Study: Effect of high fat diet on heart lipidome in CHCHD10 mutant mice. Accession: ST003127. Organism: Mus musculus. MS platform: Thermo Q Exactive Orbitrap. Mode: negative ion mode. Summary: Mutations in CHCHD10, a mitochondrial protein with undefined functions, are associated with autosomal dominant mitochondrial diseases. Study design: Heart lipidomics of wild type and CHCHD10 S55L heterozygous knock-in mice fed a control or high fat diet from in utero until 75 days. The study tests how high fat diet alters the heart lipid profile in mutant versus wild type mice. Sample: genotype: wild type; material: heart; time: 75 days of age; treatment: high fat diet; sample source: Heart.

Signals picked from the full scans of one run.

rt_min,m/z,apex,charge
23.29,1532.049,5.6e4,1
23.29,636.879,5.4e4,-
23.31,1469.031,1.7e5,1
23.31,1052.827,1.3e5,1
23.31,1415.998,8.6e4,1
23.31,1538.986,4.9e4,-
23.33,497.168,5.0e4,-
23.35,881.478,7.4e4,1
23.37,1438.015,3.2e5,1
23.37,1377.978,5.1e4,1
23.39,1465.037,8.8e4,-
23.39,633.886,8.4e4,-
23.43,885.902,9.0e4,1
23.43,1490.043,7.9e4,-
23.45,1460.034,6.3e4,-
23.47,1418.014,1.1e5,1
23.49,634.882,1.7e5,-
23.49,1509.061,1.3e5,1
23.49,602.892,9.4e4,-
23.49,1445.031,5.8e4,1
23.49,1536.969,5.4e4,-
23.53,1054.843,7.5e4,1
23.55,796.741,7.7e4,1
23.55,632.887,7.4e4,-
23.55,752.715,5.9e4,1
23.57,862.686,1.4e5,1
23.59,1433.028,2.9e5,1
23.61,265.148,1.2e5,-
23.61,848.773,8.6e4,1
23.63,1459.047,6.1e5,1
23.63,297.153,3.0e5,-
23.63,231.932,2.6e5,-
23.63,927.950,7.3e4,1
23.63,874.789,7.3e4,1
23.65,1485.065,1.5e5,-
23.69,298.157,5.6e4,-
23.71,326.188,1.8e5,-
23.79,248.922,5.1e4,-
23.81,1461.065,1.5e5,1
23.81,396.146,6.8e4,-
23.81,1486.078,6.7e4,1
23.81,410.162,6.1e4,-
23.87,969.996,4.8e4,1
23.89,1418.106,8.6e4,1
23.89,876.804,8.2e4,1
23.89,902.820,7.1e4,1
23.91,738.504,4.9e4,2
23.95,723.480,1.1e5,2
24.07,410.162,5.6e4,1
24.07,492.110,5.5e4,1
24.09,396.147,6.2e4,-
24.13,956.867,5.0e4,1
24.15,1486.166,1.8e5,1
24.15,930.852,7.6e4,1
24.15,733.050,6.3e4,-
24.17,904.836,5.8e4,1
24.19,746.515,1.3e5,1
24.21,451.292,5.7e4,1
24.21,778.578,5.3e4,1
24.21,831.660,4.9e4,-
24.25,293.176,4.4e5,-
24.25,723.480,1.2e5,2
24.25,706.940,7.5e4,1
24.31,767.544,1.9e5,1
24.31,826.562,8.2e4,1
24.33,790.541,2.7e5,-
24.33,885.552,2.0e5,1
24.33,774.546,1.3e5,1
24.33,850.562,1.1e5,-
24.33,743.544,7.8e4,-
24.33,834.531,7.6e4,1
24.39,494.106,6.2e4,1
24.39,492.110,5.4e4,-
24.39,396.147,5.0e4,-
24.41,851.565,6.3e4,1
24.41,410.162,5.3e4,1
24.43,958.883,5.7e4,1
24.45,735.045,1.5e5,1
24.45,932.867,6.6e4,1
24.47,271.055,2.0e5,-
24.47,378.154,7.1e4,-
24.47,1554.229,5.5e4,1
24.49,723.480,1.1e5,-
24.49,724.486,9.4e4,2
24.49,706.940,7.2e4,1
24.55,254.065,1.6e5,1
24.55,361.164,7.4e4,1
24.57,1466.974,1.2e5,-
24.63,766.541,5.2e5,-
24.63,832.609,3.4e5,1
24.63,830.593,3.3e5,1
24.63,742.541,2.6e5,1
24.63,885.551,2.4e5,1
24.63,854.593,2.0e5,1
24.63,774.546,1.8e5,1
24.63,791.544,1.7e5,1
24.63,750.546,1.3e5,1
24.63,744.556,1.1e5,1
24.63,826.562,1.1e5,1
24.63,850.562,1.1e5,-
24.63,878.593,9.3e4,1
24.63,768.549,8.7e4,-
24.63,804.578,7.7e4,-
24.63,747.519,7.6e4,1
24.63,831.660,7.3e4,-
24.63,762.509,6.8e4,1
24.63,857.677,6.1e4,-
24.63,802.561,5.8e4,-
24.63,828.574,5.7e4,-
24.63,772.530,5.0e4,-
24.75,255.823,7.6e4,-
24.75,396.147,7.3e4,1
24.75,410.162,6.9e4,1
24.75,424.178,5.0e4,1
24.85,257.820,7.8e4,-
24.87,734.049,6.9e4,-
24.93,219.846,5.0e4,-
24.99,1465.971,3.3e5,-
25.01,832.609,1.4e5,1
25.01,742.541,1.1e5,1
25.01,885.552,1.1e5,1
25.01,774.546,8.9e4,-
25.01,855.596,6.6e4,1
25.01,746.515,5.7e4,1
25.01,878.594,5.4e4,1
25.01,850.562,5.3e4,1
25.01,750.546,5.1e4,-
25.01,826.562,4.7e4,1
25.07,297.869,5.0e4,-
25.35,396.147,1.4e5,1
25.39,424.178,9.6e4,-
25.43,382.131,5.1e4,-
25.54,1190.065,6.7e4,1
25.60,410.163,1.4e5,-
25.60,496.103,1.0e5,-
25.64,495.110,5.9e4,-
25.82,494.107,2.2e5,-
25.86,492.110,1.9e5,-
25.90,1258.127,1.9e5,1
25.90,833.613,5.9e4,1
25.96,493.113,5.0e4,-
26.12,379.157,8.7e4,-
26.27,1326.190,7.1e4,1
26.62,832.609,9.9e4,-
26.74,635.883,5.7e4,-
26.80,790.541,1.3e5,-
26.80,854.594,1.1e5,1
26.80,742.541,8.1e4,-
26.80,885.552,6.4e4,1
26.80,831.598,5.6e4,-
26.80,746.516,5.1e4,1
26.86,393.173,8.7e4,-
26.86,633.887,6.0e4,-
27.01,854.594,8.3e4,1
27.01,832.609,7.6e4,1
27.01,767.544,6.1e4,-
27.01,831.598,5.7e4,-
27.01,885.552,5.1e4,-
27.05,634.883,1.2e5,-
27.09,632.888,5.3e4,-
27.13,407.188,6.2e4,-
27.26,602.893,6.4e4,1
27.32,269.044,4.9e4,-
27.34,299.920,5.3e4,-
27.36,322.053,5.0e4,-
27.38,265.951,7.8e4,-
27.38,595.861,7.5e4,-
27.38,526.015,7.2e4,-
27.38,622.880,7.0e4,-
27.38,458.028,6.4e4,-
27.38,527.873,6.1e4,-
27.38,554.892,5.8e4,-
27.38,663.849,5.3e4,-
27.38,390.040,5.1e4,-
27.38,690.867,4.8e4,-
27.40,605.890,2.9e5,-
27.40,537.902,2.9e5,1
27.40,673.878,2.6e5,-
27.40,469.914,2.2e5,-
27.40,741.865,2.1e5,-
27.40,578.870,1.5e5,-
27.40,333.939,1.5e5,-
27.40,510.882,1.4e5,-
27.40,401.926,1.4e5,-
27.40,646.858,1.3e5,-
27.40,877.839,1.1e5,-
27.40,782.834,1.0e5,-
27.40,503.882,8.9e4,-
27.40,367.907,8.4e4,-
27.40,850.822,8.1e4,-
27.40,594.003,8.0e4,1
27.40,442.895,7.6e4,-
27.40,729.978,7.2e4,-
27.40,661.991,6.8e4,-
27.40,435.895,6.8e4,-
27.40,306.920,6.4e4,-
27.40,387.115,5.7e4,1
27.40,580.867,5.6e4,-
27.40,571.870,5.6e4,-
27.40,865.954,5.1e4,-
27.40,797.966,4.9e4,-
27.40,731.836,4.8e4,-
27.42,724.874,5.9e5,1
27.42,792.862,4.5e5,1
27.42,860.850,2.9e5,1
27.42,235.926,2.3e5,1
27.42,249.979,2.0e5,-
27.42,928.838,1.8e5,1
27.42,809.852,1.4e5,-
27.42,439.889,1.4e5,-
27.42,996.825,1.2e5,-
27.42,714.845,1.2e5,-
27.42,507.877,1.0e5,-
27.42,575.864,1.0e5,-
27.42,1064.814,9.1e4,-
27.42,643.852,8.9e4,-
27.42,371.902,7.6e4,-
27.42,711.839,7.5e4,-
27.42,706.941,7.4e4,1
27.42,779.827,6.6e4,-
27.42,847.814,5.9e4,-
27.42,374.907,5.8e4,-
27.42,918.810,5.4e4,-
27.44,604.873,5.6e5,-
27.44,536.885,4.8e5,-
27.44,672.861,4.4e5,-
27.44,740.848,3.8e5,-
27.44,808.836,2.9e5,-
27.44,468.897,2.7e5,1
27.44,876.824,2.3e5,-
27.44,944.812,1.6e5,1
27.44,621.864,1.2e5,-
27.44,514.894,1.2e5,-
27.44,582.882,1.0e5,-
27.44,1012.799,9.8e4,1
27.44,689.852,9.5e4,-
27.44,650.869,9.3e4,-
27.44,757.839,8.8e4,-
27.44,553.876,8.5e4,-
27.44,825.826,7.5e4,-
27.44,730.821,7.3e4,-
27.44,960.787,6.2e4,1
27.44,893.814,6.0e4,-
27.44,718.857,5.9e4,-
27.44,485.888,5.5e4,-
27.44,786.844,5.4e4,-
27.44,1080.788,5.4e4,1
27.44,606.871,5.3e4,-
27.44,1148.777,4.8e4,-
27.46,400.910,1.4e5,1
27.46,620.847,1.3e5,-
27.46,756.822,1.2e5,-
27.46,688.835,1.1e5,-
27.46,332.923,9.7e4,-
27.46,824.809,9.1e4,-
27.46,552.859,8.2e4,-
27.46,892.799,7.7e4,-
27.46,446.907,7.6e4,-
27.46,378.919,7.6e4,-
27.46,617.853,5.6e4,-
27.46,685.840,5.2e4,-
27.49,866.800,6.2e4,-
27.49,692.857,6.1e4,-
27.49,798.811,5.9e4,-
27.49,766.860,5.4e4,-
27.49,698.874,5.1e4,-
27.49,630.888,5.0e4,-
27.49,934.788,4.8e4,-
27.51,624.869,7.3e4,-
27.51,556.882,5.9e4,-
27.51,526.870,5.4e4,-
27.53,458.880,5.5e4,-
27.53,730.834,5.5e4,-
27.57,830.595,2.4e5,1
27.57,854.594,2.2e5,1
27.57,832.609,2.0e5,1
27.57,766.542,1.7e5,1
27.57,790.542,1.3e5,1
27.57,885.553,1.2e5,1
27.57,804.578,1.1e5,1
27.57,878.595,1.0e5,1
27.57,742.542,8.8e4,1
27.57,826.563,7.6e4,1
27.57,802.563,6.8e4,1
27.57,746.515,6.5e4,1
27.57,834.532,6.1e4,-
27.57,774.546,5.3e4,1
27.57,828.578,4.9e4,1
27.59,850.563,8.2e4,1
27.59,592.530,6.6e4,1
27.73,354.062,8.5e4,1
27.75,346.057,6.3e4,1
27.84,611.147,5.2e4,1
28.93,372.902,5.6e4,-
28.93,434.873,5.4e4,-
28.95,304.915,2.4e5,-
29.10,242.944,5.9e4,-
